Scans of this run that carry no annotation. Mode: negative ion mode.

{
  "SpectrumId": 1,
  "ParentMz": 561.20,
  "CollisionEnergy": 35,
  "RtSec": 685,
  "MZ": [542.88,538.29,517.86,537.52,529.59,514.92,524.97,476.86,552.45,547.82,471.73,406.68,430.18,530.52],
  "ab": [999,512,426,407,406,297,293,278,256,194,185,135,131,126]
}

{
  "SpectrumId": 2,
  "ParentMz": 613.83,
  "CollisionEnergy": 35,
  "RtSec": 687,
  "MZ": [534.93,590.93,592.26,604.76,569.41,595.58,567.99,524.64,561.00,611.98,525.65,417.45,549.70],
  "ab": [999,605,540,465,460,427,302,283,239,158,135,112,100]
}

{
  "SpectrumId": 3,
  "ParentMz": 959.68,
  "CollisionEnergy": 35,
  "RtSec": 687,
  "MZ": [936.17,881.71,845.98],
  "ab": [999,625,225]
}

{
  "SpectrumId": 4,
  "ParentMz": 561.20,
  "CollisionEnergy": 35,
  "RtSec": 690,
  "MZ": [538.29,514.90,472.87,530.85,532.81,534.10,515.89,420.43,542.88,543.74,340.87,343.10],
  "ab": [999,949,762,732,605,414,374,296,270,237,156,117]
}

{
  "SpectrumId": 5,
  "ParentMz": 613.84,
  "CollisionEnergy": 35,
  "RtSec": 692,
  "MZ": [523.81,590.42,567.52,569.84,595.68,529.67,541.85],
  "ab": [999,945,267,232,138,115,99]
}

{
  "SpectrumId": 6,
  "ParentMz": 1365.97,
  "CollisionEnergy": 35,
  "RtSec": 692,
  "MZ": [1206.07],
  "ab": [999]
}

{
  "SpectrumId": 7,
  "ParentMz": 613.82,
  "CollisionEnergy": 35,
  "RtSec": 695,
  "MZ": [595.86,546.56,613.89,525.77,568.01,582.50,529.99,428.29],
  "ab": [999,360,315,253,220,111,87,58]
}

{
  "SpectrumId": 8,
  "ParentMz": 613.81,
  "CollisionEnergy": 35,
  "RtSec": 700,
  "MZ": [590.36,567.79,599.99,567.14,378.00,549.75,525.55,527.21,585.09,512.91,604.85,523.80,550.85],
  "ab": [999,731,706,445,353,309,195,162,145,134,115,103,72]
}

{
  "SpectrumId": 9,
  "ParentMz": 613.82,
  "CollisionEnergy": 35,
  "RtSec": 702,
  "MZ": [567.87,590.34,596.59,586.26,523.55,525.78,590.94,604.25,597.74,577.98,613.58,496.43,539.36],
  "ab": [999,823,635,534,465,443,226,155,128,109,94,94,77]
}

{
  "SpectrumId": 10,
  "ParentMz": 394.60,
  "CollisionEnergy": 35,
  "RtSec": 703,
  "MZ": [386.00,349.08,349.99,377.03,372.81,334.13,337.01,255.84,247.87,358.60,350.93],
  "ab": [999,747,718,412,207,200,187,170,170,142,112]
}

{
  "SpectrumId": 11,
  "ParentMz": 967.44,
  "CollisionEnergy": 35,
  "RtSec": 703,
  "MZ": [921.10,389.58],
  "ab": [999,224]
}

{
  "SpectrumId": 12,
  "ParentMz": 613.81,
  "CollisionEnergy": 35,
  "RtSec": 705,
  "MZ": [599.48,595.89,613.89,556.56,594.92,457.19,566.82,569.25,525.84,597.48,465.01,590.16,572.16],
  "ab": [999,371,294,247,243,205,203,153,130,124,119,114,83]
}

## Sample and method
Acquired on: LTQ-FT (Thermo Fisher Scientific)
Run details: a blank or control run
Study: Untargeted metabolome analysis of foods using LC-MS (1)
